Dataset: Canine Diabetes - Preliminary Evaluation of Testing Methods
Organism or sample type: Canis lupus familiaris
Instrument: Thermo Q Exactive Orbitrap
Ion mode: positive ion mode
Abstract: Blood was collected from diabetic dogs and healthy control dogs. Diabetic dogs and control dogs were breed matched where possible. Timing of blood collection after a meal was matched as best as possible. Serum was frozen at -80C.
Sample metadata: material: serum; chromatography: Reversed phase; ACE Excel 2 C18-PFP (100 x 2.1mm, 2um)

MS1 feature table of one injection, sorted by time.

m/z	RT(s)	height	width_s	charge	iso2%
90.5066	466	1.5e5	4	-	-
165.1384	466	1.5e5	3	-	-
289.1619	466	1.4e5	4	-	-
204.1227	466	1.3e5	3	-	-
129.0909	466	1.2e5	51	-	-
267.1795	466	1.1e5	5	-	-
284.2062	466	8.8e4	4	-	-
253.1406	467	9.0e4	3	-	-
115.0753	468	8.6e5	4	1	-
83.5169	468	1.8e5	9	-	-
158.0961	468	6.3e5	4	1	-
173.0298	468	4.7e5	196	-	-
287.1602	468	2.1e5	3	2	-
221.1695	468	9.5e4	9	2	-
175.1074	469	8.9e5	3	-	-
132.1017	469	6.8e5	3	-	-
402.2326	469	3.0e5	3	-	-
148.0571	469	2.2e5	3	-	-
102.0062	469	2.1e5	9	-	-
90.5067	470	1.4e5	6	-	-
437.2352	471	3.1e5	2	-	-
244.1538	471	2.4e5	3	-	-
127.0753	471	1.4e5	85	-	-
267.1196	472	2.4e5	3	-	-
141.0440	472	2.4e5	4	-	-
114.0733	472	1.1e5	41	-	-
227.1274	472	9.5e4	3	-	-
204.0652	472	8.4e5	3	-	-
190.1435	472	6.7e5	2	-	-
160.0966	472	3.6e5	3	-	-
209.0781	472	3.4e5	3	-	-
114.0913	472	3.2e5	4	-	-
169.0857	472	3.0e5	3	-	-
140.5518	472	2.3e5	3	-	-
204.1226	472	1.9e5	3	-	-
83.5169	472	1.8e5	7	-	-
160.1328	472	1.0e5	3	-	-
232.1536	472	9.9e4	3	-	-
142.0862	472	9.3e4	3	-	-
161.0653	472	7.9e4	3	-	-
180.0698	473	9.1e5	3	-	-
102.0605	473	2.2e5	24	-	-
183.1012	473	1.5e5	8	1	-
172.9560	473	1.2e5	140	-	-
223.0936	473	1.1e5	7	-	-
250.1100	473	8.3e4	4	-	-
90.5496	474	1.1e5	23	-	-
82.0192	474	9.6e4	5	-	-
208.0600	475	8.8e5	3	-	-
164.5337	475	3.5e5	4	-	-
236.1639	475	2.2e5	2	1	-
218.9838	475	1.0e5	108	-	-
152.9469	475	9.9e4	139	-	-
216.1378	475	8.7e5	4	1	-
245.1854	475	4.7e5	3	-	-
82.0221	476	4.9e5	9	-	-
265.1177	477	4.5e5	3	-	-
79.0178	477	4.1e5	5	-	-
73.5316	477	1.1e5	7	-	-
172.5490	477	8.7e4	3	-	-
192.1048	478	7.3e5	3	-	-
175.0786	478	2.5e5	3	-	-
160.1328	478	2.3e5	3	-	-
446.2586	478	1.9e5	3	-	-
328.2323	478	1.6e5	4	-	-
77.9986	478	1.5e5	18	-	-
333.1877	478	9.1e4	4	-	-
188.0702	478	5.9e5	3	-	-
263.1021	478	4.5e5	4	1	-
481.2611	478	2.9e5	3	-	-
285.0993	478	2.5e5	4	1	19
176.0372	478	2.1e5	3	-	-
224.0404	478	1.5e5	3	-	-
337.0886	478	9.6e4	6	-	-
377.1447	479	5.0e5	3	-	-
321.0896	479	4.8e5	3	-	-
144.0806	479	2.3e5	3	-	-
136.1119	480	3.2e5	4	-	-
102.0070	480	2.4e5	16	-	-
152.0702	480	1.3e5	3	-	-
155.1175	481	4.4e5	4	-	-
267.1197	481	2.2e5	3	-	-
90.5068	481	1.6e5	14	-	-
199.0938	481	1.2e5	3	-	-
90.5031	481	1.1e5	23	-	-
88.5090	481	8.3e4	52	-	-
279.1729	481	8.3e4	4	-	-
227.1273	481	8.0e4	3	-	-
275.1053	482	2.4e5	3	-	-
83.5169	482	1.9e5	6	-	-
128.1068	482	7.7e5	4	-	-
147.5596	482	4.8e5	3	-	-
228.1013	482	4.2e5	3	-	-
156.1016	482	3.8e5	3	-	-
168.0728	482	1.3e5	2	-	-
200.1064	482	1.3e5	3	1	-
239.0883	482	1.1e5	3	-	-
197.0782	482	9.5e4	7	-	-
356.0102	482	8.3e4	3	-	-
149.0231	483	5.6e5	4	1	-
132.1017	483	2.6e5	7	-	-
167.0328	483	2.6e5	3	-	-
144.0204	483	2.0e5	4	-	-
91.5237	483	1.7e5	126	-	-
164.5337	483	1.3e5	4	-	-
293.1903	484	8.0e4	5	2	-
245.1854	485	1.8e5	2	-	-
253.1403	485	1.2e5	3	-	-
278.1572	485	9.0e4	3	-	-
160.0966	485	8.8e5	3	-	-
275.1382	485	8.5e5	3	-	-
140.5518	485	4.3e5	3	-	-
79.0178	485	4.0e5	8	-	-
114.0914	485	2.7e5	4	-	-
161.0651	485	2.2e5	3	-	-
525.2876	485	2.1e5	2	-	-
149.5572	485	2.0e5	3	-	-
142.0860	485	1.5e5	3	-	-
269.1361	485	1.4e5	5	-	-
82.5185	485	7.9e4	29	-	-
171.0914	486	5.7e5	3	1	-
169.0758	486	4.2e5	3	-	-
146.0930	486	3.0e5	3	-	-
83.5169	486	2.0e5	12	-	-
156.0418	486	1.4e5	31	-	-
127.1115	486	1.3e5	8	-	-
124.0755	486	1.3e5	3	-	-
253.1046	486	1.0e5	3	-	-
199.9871	487	6.6e5	297	-	-
329.1564	487	2.8e5	4	1	-
99.0139	487	2.7e5	121	-	-
249.2427	487	1.9e5	35	-	-
281.1355	487	1.4e5	3	-	-
182.0809	487	1.3e5	3	-	-
372.2586	487	1.1e5	5	-	-
281.1953	487	9.3e4	5	-	-
297.1308	487	8.3e4	5	-	-
442.2653	488	1.5e5	2	-	-
373.1740	488	1.1e5	2	-	-
330.2031	488	8.5e4	3	-	-
303.1774	488	8.1e4	8	-	-
82.0221	489	5.5e5	12	-	-
95.0438	489	2.4e5	54	-	-
166.0861	489	2.2e5	4	-	-
749.3809	489	9.8e4	2	-	-
152.0704	490	2.7e5	3	-	-
308.1156	490	1.2e5	3	-	-
192.0651	491	1.3e5	2	-	-
73.5316	491	1.2e5	9	-	-
283.1146	491	1.0e5	10	-	-
564.3583	492	8.4e5	2	-	-
267.1197	492	2.0e5	3	-	-
569.3137	492	1.8e5	2	-	-
234.0578	492	9.4e5	3	-	-
211.0938	492	1.9e5	4	-	-
469.9943	492	1.4e5	3	2	-
295.1505	492	1.4e5	4	-	-
470.2449	492	1.3e5	3	-	-
79.0178	493	3.7e5	4	-	-
102.0055	493	2.1e5	6	-	-
329.1563	493	1.2e5	3	-	-
280.1571	493	9.5e4	3	-	-
279.1576	493	8.3e4	2	-	-
170.1172	494	8.5e5	3	-	-
168.0728	494	8.4e5	3	-	-
188.1277	494	7.8e5	3	-	-
86.0963	494	4.5e5	3	-	-
156.5649	494	4.1e5	3	-	-
210.1097	494	3.1e5	3	-	-
148.0614	494	2.7e5	3	-	-
269.1356	494	2.1e5	4	-	-
253.0851	494	2.0e5	3	-	-
196.0941	494	2.0e5	3	-	-
139.5709	494	9.5e4	3	-	-
263.1384	495	2.8e5	3	-	-
168.0653	495	1.3e5	3	-	-
313.1612	495	1.1e5	4	-	-
295.1146	495	9.4e4	3	-	-
137.0308	496	6.3e5	3	-	-
146.0360	496	2.8e5	3	-	-
178.0572	496	2.5e5	3	-	-
91.0537	496	1.6e5	3	-	-
76.0393	496	1.6e5	4	-	-
202.1439	496	1.2e5	3	-	-
265.1042	496	9.2e4	2	-	-
176.0703	496	9.1e4	3	-	-
342.2477	497	1.6e5	8	1	-
90.5062	497	1.5e5	8	-	-
325.2212	497	8.6e4	6	-	-
608.3844	498	6.8e5	3	1	-
315.6863	498	1.7e5	3	-	-
613.3400	498	1.3e5	3	-	-
347.2030	498	1.2e5	9	1	-
116.1068	498	1.1e5	4	-	-
197.1167	498	9.2e4	4	-	-
236.1639	499	2.0e5	3	-	-
334.1388	499	1.6e5	3	-	-
192.1014	499	1.9e5	3	-	-
231.1222	499	1.6e5	3	-	-
77.9985	499	1.5e5	26	-	-
